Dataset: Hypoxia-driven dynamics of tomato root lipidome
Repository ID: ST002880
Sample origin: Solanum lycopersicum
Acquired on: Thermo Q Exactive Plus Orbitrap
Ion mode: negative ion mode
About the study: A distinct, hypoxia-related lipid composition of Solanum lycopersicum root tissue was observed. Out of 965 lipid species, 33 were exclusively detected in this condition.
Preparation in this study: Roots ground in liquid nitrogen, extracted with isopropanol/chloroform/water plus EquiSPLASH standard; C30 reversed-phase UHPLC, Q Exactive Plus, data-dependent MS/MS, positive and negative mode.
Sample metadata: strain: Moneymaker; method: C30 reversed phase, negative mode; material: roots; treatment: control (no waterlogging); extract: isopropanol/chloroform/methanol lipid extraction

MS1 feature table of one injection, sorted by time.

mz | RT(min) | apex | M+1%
127.0387 | 20.75 | 1.1e5 | -
898.6546 | 20.75 | 8.9e4 | 61
870.6228 | 20.77 | 5.0e5 | 54
826.5874 | 20.77 | 3.3e5 | 49
112.9802 | 20.77 | 2.1e5 | -
112.9976 | 20.77 | 9.8e4 | -
853.6190 | 20.77 | 8.5e4 | 61
780.5973 | 20.80 | 5.1e5 | 49
712.6101 | 20.80 | 4.4e5 | 45
112.9809 | 20.80 | 1.8e5 | -
159.8928 | 20.83 | 1.9e5 | -
206.8502 | 20.83 | 5.2e4 | -
112.9455 | 20.85 | 2.1e5 | -
772.5862 | 20.88 | 1.3e5 | 46
332.8266 | 20.88 | 1.1e5 | -
113.0239 | 20.91 | 1.8e5 | -
810.6004 | 20.91 | 9.0e4 | 64
146.9224 | 21.01 | 2.6e5 | -
248.9603 | 21.01 | 1.9e5 | -
840.6128 | 21.01 | 1.0e5 | 32
178.9768 | 21.01 | 5.5e4 | -
127.0387 | 21.04 | 1.2e5 | -
527.4470 | 21.10 | 2.8e5 | 47
299.9192 | 21.10 | 6.6e4 | -
666.6050 | 21.10 | 5.6e4 | -
872.6833 | 21.12 | 4.0e5 | 53
867.6360 | 21.12 | 1.4e5 | 69
115.8792 | 21.12 | 7.5e4 | -
940.6709 | 21.12 | 6.5e4 | 73
158.8921 | 21.15 | 1.0e5 | -
284.8671 | 21.15 | 5.6e4 | -
322.7977 | 21.15 | 5.5e4 | -
220.8770 | 21.18 | 3.5e5 | -
127.0387 | 21.18 | 1.0e5 | -
798.6021 | 21.18 | 9.4e4 | 56
112.9975 | 21.18 | 8.3e4 | -
115.9606 | 21.18 | 7.1e4 | -
251.8853 | 21.18 | 7.0e4 | -
303.8985 | 21.18 | 6.2e4 | -
583.1363 | 21.20 | 1.5e5 | -
637.5891 | 21.20 | 1.5e5 | 42
192.8896 | 21.20 | 9.3e4 | -
705.5769 | 21.20 | 9.1e4 | 49
438.2093 | 21.20 | 8.3e4 | -
233.9303 | 21.20 | 8.1e4 | -
751.5667 | 21.20 | 7.4e4 | -
159.0403 | 21.20 | 6.9e4 | -
329.9017 | 21.20 | 6.2e4 | -
971.6841 | 21.20 | 5.7e4 | -
209.8493 | 21.20 | 5.2e4 | -
902.6940 | 21.23 | 5.0e5 | 65
100.9447 | 21.23 | 7.2e4 | -
334.8550 | 21.23 | 6.5e4 | -
764.6023 | 21.26 | 4.3e5 | 50
696.6150 | 21.26 | 3.6e5 | 56
112.9975 | 21.26 | 8.6e4 | -
119.9230 | 21.26 | 6.9e4 | -
330.8571 | 21.26 | 5.2e4 | -
824.6176 | 21.28 | 1.3e5 | 57
203.8831 | 21.28 | 6.5e4 | -
970.6809 | 21.28 | 6.5e4 | -
193.9307 | 21.28 | 5.3e4 | -
114.9885 | 21.31 | 1.8e5 | -
204.8820 | 21.31 | 7.5e4 | -
201.9402 | 21.31 | 5.6e4 | -
598.1912 | 21.34 | 1.6e5 | -
212.8490 | 21.34 | 6.6e4 | -
645.1817 | 21.34 | 5.2e4 | -
164.8944 | 21.36 | 1.1e5 | -
336.8557 | 21.36 | 8.4e4 | -
142.9278 | 21.39 | 5.4e5 | -
100.9245 | 21.39 | 4.4e5 | -
160.9173 | 21.39 | 3.1e5 | -
130.9277 | 21.39 | 2.9e5 | -
136.8904 | 21.39 | 2.4e5 | -
259.9007 | 21.39 | 2.0e5 | -
112.9446 | 21.39 | 1.8e5 | -
213.9102 | 21.39 | 1.8e5 | -
134.9206 | 21.39 | 1.8e5 | -
974.7220 | 21.39 | 1.6e5 | 61
118.9351 | 21.39 | 1.5e5 | -
176.9123 | 21.39 | 1.2e5 | -
102.9305 | 21.39 | 1.2e5 | -
199.8504 | 21.39 | 1.2e5 | -
157.8999 | 21.39 | 1.1e5 | -
160.9344 | 21.39 | 1.1e5 | -
158.9813 | 21.39 | 9.7e4 | -
201.8584 | 21.39 | 9.4e4 | -
135.8936 | 21.39 | 8.5e4 | -
333.8561 | 21.39 | 8.5e4 | -
629.1265 | 21.39 | 8.1e4 | -
158.9087 | 21.39 | 8.0e4 | -
160.9900 | 21.39 | 7.7e4 | -
190.9205 | 21.39 | 5.7e4 | -
127.0387 | 21.42 | 1.3e5 | -
158.9681 | 21.42 | 1.1e5 | -
158.9689 | 21.42 | 9.3e4 | -
584.1394 | 21.42 | 6.1e4 | -
193.0344 | 21.42 | 6.1e4 | -
938.6552 | 21.44 | 2.4e5 | 62
984.6453 | 21.44 | 2.0e5 | 78
794.6126 | 21.44 | 6.5e4 | 55
113.0229 | 21.47 | 2.8e5 | -
557.4939 | 21.47 | 1.9e5 | 48
860.6394 | 21.47 | 6.5e4 | -
752.6024 | 21.50 | 2.1e5 | 55
726.6258 | 21.50 | 5.4e4 | -
684.6150 | 21.53 | 4.8e5 | 46
216.8533 | 21.53 | 3.1e5 | -
146.9223 | 21.55 | 2.8e5 | -
127.0387 | 21.55 | 1.2e5 | -
947.5311 | 21.55 | 9.9e4 | 78
112.9976 | 21.61 | 9.5e4 | -
896.6383 | 21.63 | 8.5e4 | 45
112.9883 | 21.66 | 2.1e5 | -
112.9451 | 21.66 | 2.1e5 | -
438.2093 | 21.66 | 8.0e4 | -
221.8783 | 21.69 | 2.0e5 | -
212.8491 | 21.69 | 7.6e4 | -
900.6701 | 21.71 | 1.2e5 | 60
583.1362 | 21.74 | 9.6e4 | -
334.8550 | 21.74 | 7.8e4 | -
333.8560 | 21.74 | 6.5e4 | -
303.8985 | 21.74 | 6.2e4 | -
329.9015 | 21.74 | 5.7e4 | -
319.8727 | 21.74 | 5.6e4 | -
173.8681 | 21.74 | 5.3e4 | -
118.9228 | 21.77 | 4.4e5 | -
258.9008 | 21.77 | 2.7e5 | -
342.8550 | 21.77 | 2.0e5 | -
248.9603 | 21.77 | 1.6e5 | -
200.8582 | 21.77 | 1.6e5 | -
902.6944 | 21.77 | 1.3e5 | 54
188.8871 | 21.77 | 1.2e5 | -
251.8852 | 21.77 | 7.3e4 | -
259.9008 | 21.77 | 6.4e4 | -
218.8774 | 21.79 | 1.9e5 | -
332.8266 | 21.79 | 1.0e5 | -
100.9447 | 21.79 | 6.8e4 | -
322.7977 | 21.79 | 5.8e4 | -
884.6386 | 21.82 | 2.8e5 | 54
158.8921 | 21.82 | 1.3e5 | -
127.0387 | 21.82 | 1.2e5 | -
192.8896 | 21.82 | 9.9e4 | -
206.8827 | 21.82 | 9.6e4 | -
336.8558 | 21.82 | 8.8e4 | -
257.9084 | 21.82 | 5.5e4 | -
196.8538 | 21.82 | 5.3e4 | -
216.8791 | 21.85 | 3.1e5 | -
912.6703 | 21.85 | 3.0e5 | 53
113.0228 | 21.87 | 2.8e5 | -
115.9152 | 21.87 | 6.8e4 | -
146.9223 | 21.90 | 2.6e5 | -
112.9802 | 21.90 | 1.9e5 | -
158.9677 | 21.90 | 6.8e4 | -
113.0237 | 21.93 | 2.1e5 | -
158.9817 | 21.93 | 6.8e4 | -
680.6179 | 21.95 | 1.6e5 | 40
716.5969 | 21.95 | 1.2e5 | 61
743.6160 | 21.95 | 9.5e4 | 45
826.5508 | 21.95 | 7.4e4 | 39
112.9808 | 21.98 | 1.9e5 | -
127.0387 | 21.98 | 1.2e5 | -
112.9975 | 21.98 | 9.8e4 | -
158.9686 | 21.98 | 6.4e4 | -
112.9800 | 22.04 | 2.2e5 | -
191.1071 | 22.04 | 5.2e4 | -
854.6285 | 22.09 | 1.5e5 | -
881.6513 | 22.14 | 5.1e5 | 54
884.6848 | 22.14 | 2.0e5 | 60
843.6354 | 22.18 | 9.3e4 | 59
146.9223 | 22.20 | 2.6e5 | -
855.6352 | 22.23 | 2.2e5 | 58
127.0387 | 22.23 | 1.3e5 | -
868.6440 | 22.23 | 6.8e4 | 61
673.6139 | 22.25 | 5.3e4 | -
160.9173 | 22.28 | 3.3e5 | -
130.9278 | 22.28 | 3.2e5 | -
259.9007 | 22.28 | 2.3e5 | -
213.9102 | 22.28 | 2.3e5 | -
136.8904 | 22.28 | 2.0e5 | -
118.9351 | 22.28 | 2.0e5 | -
698.6307 | 22.28 | 1.9e5 | 47
134.9206 | 22.28 | 1.8e5 | -
228.9054 | 22.28 | 1.8e5 | -
217.8535 | 22.28 | 1.7e5 | -
201.8583 | 22.28 | 1.3e5 | -
160.9900 | 22.28 | 1.3e5 | -
128.9272 | 22.28 | 1.3e5 | -
157.9000 | 22.28 | 1.1e5 | -
210.9159 | 22.28 | 1.1e5 | -
766.6186 | 22.28 | 7.7e4 | -
483.1956 | 22.28 | 7.2e4 | -
751.6092 | 22.28 | 7.0e4 | -
135.8936 | 22.28 | 6.5e4 | -
161.9176 | 22.28 | 5.9e4 | -
680.6206 | 22.28 | 5.7e4 | -
118.9229 | 22.31 | 3.5e5 | -
118.9255 | 22.31 | 3.1e5 | -
336.8558 | 22.31 | 1.2e5 | -
